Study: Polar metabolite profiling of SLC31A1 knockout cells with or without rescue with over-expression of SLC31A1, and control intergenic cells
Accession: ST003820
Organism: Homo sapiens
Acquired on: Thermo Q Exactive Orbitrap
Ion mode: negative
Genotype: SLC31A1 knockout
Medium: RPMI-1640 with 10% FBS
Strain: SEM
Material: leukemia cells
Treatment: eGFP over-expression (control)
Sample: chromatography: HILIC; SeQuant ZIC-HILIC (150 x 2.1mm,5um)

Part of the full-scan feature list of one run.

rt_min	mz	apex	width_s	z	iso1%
7.60	202.048	3.4e5	16	-	-
7.60	230.048	3.1e5	5	-	-
7.60	235.046	3.1e5	9	-	-
7.60	306.052	3.1e5	6	-	-
7.60	285.054	2.9e5	8	-	-
7.60	235.027	2.8e5	3	-	-
7.62	277.037	1.8e6	13	1	10
7.62	208.993	3.4e6	21	-	-
7.62	304.981	1.3e6	22	-	-
7.62	189.021	7.9e5	19	-	-
7.62	233.047	7.5e5	16	-	-
7.62	96.985	3.7e5	32	-	-
7.62	189.091	3.5e5	14	-	-
7.62	196.029	2.9e5	11	-	-
7.64	223.046	4.0e5	21	-	-
7.65	219.043	1.5e6	6	-	-
7.65	297.009	1.5e6	18	1	5
7.65	330.980	9.3e5	14	-	-
7.65	366.970	8.6e5	165	-	-
7.65	105.014	6.3e5	11	-	-
7.65	285.974	5.8e5	6	-	-
7.65	119.035	4.7e5	19	-	-
7.65	204.088	4.5e5	11	-	-
7.65	217.016	4.0e5	6	-	-
7.68	219.021	1.9e6	14	-	-
7.68	296.013	3.6e5	15	-	-
7.68	218.944	3.3e5	14	-	-
7.70	105.015	1.6e6	10	-	-
7.70	207.997	9.8e5	21	-	-
7.70	214.016	7.3e5	16	-	-
7.70	337.059	6.1e5	15	1	6
7.70	104.990	4.8e5	14	-	-
7.70	145.012	4.0e5	13	-	-
7.70	273.041	3.5e5	13	-	-
7.70	234.992	3.0e5	8	-	-
7.70	84.009	3.0e5	22	-	-
7.70	226.018	3.0e5	4	-	-
7.72	341.018	4.6e5	11	1	24
7.73	187.072	2.0e6	16	-	-
7.73	131.016	1.4e6	19	-	-
7.73	219.017	7.7e5	11	-	-
7.73	303.985	3.9e5	18	-	-
7.73	101.005	3.5e5	16	-	-
7.73	219.117	3.1e5	10	-	-
7.75	301.085	3.9e5	16	-	-
7.76	275.022	3.5e6	3	1	9
7.76	105.022	2.9e6	11	-	-
7.76	105.024	1.5e6	10	-	-
7.76	274.038	1.4e6	16	-	-
7.76	274.026	7.6e5	3	-	-
7.76	105.025	4.4e5	10	-	-
7.76	127.001	3.1e5	11	-	-
7.78	165.040	3.8e5	21	-	-
7.78	278.998	3.6e5	10	-	-
7.78	216.992	2.9e5	24	-	-
7.80	307.048	1.0e6	21	1	12
7.81	286.970	1.9e6	22	-	-
7.81	318.064	7.2e5	8	-	-
7.81	320.043	4.6e5	18	-	-
7.81	121.029	3.0e5	10	-	-
7.81	105.048	2.8e5	8	-	-
7.81	181.026	2.6e5	8	-	-
7.83	306.064	6.7e5	10	1	7
7.84	202.040	3.4e5	21	-	-
7.86	304.048	1.3e6	10	-	-
7.86	303.052	3.2e5	13	-	-
7.86	293.069	6.6e5	12	-	-
7.86	578.932	5.2e5	9	-	-
7.86	186.041	4.7e5	16	-	-
7.86	206.031	3.4e5	22	-	-
7.86	122.086	2.7e5	14	-	-
7.88	275.022	3.0e6	3	-	-
7.88	274.026	7.0e5	3	-	-
7.88	303.975	4.3e5	3	-	-
7.88	275.979	4.2e5	3	-	-
7.88	273.977	4.0e5	3	-	-
7.88	274.001	3.6e5	3	-	-
7.89	233.030	7.3e5	10	-	-
7.89	627.946	7.2e5	21	1	28
7.89	198.986	2.9e5	6	-	-
7.92	460.961	7.8e5	23	1	25
7.92	251.041	5.2e5	14	-	-
7.92	220.046	4.2e5	6	-	-
7.92	157.123	3.4e5	30	-	-
7.92	287.923	3.2e5	63	-	-
7.92	163.113	3.1e5	48	-	-
7.92	683.937	2.8e5	11	1	18
7.92	248.013	2.8e5	16	-	-
7.94	260.993	3.6e6	3	1	18
7.94	416.947	2.8e6	3	-	-
7.94	122.991	2.8e6	6	-	-
7.94	276.987	2.4e6	3	1	4
7.94	275.022	2.4e6	3	-	-
7.94	331.012	2.0e6	8	-	-
7.94	277.037	1.9e6	3	-	-
7.94	303.974	1.8e6	4	-	-
7.94	203.037	1.8e6	27	-	-
7.94	110.991	1.7e6	6	-	-
7.94	273.976	1.5e6	3	-	-
7.94	95.980	1.5e6	62	-	-
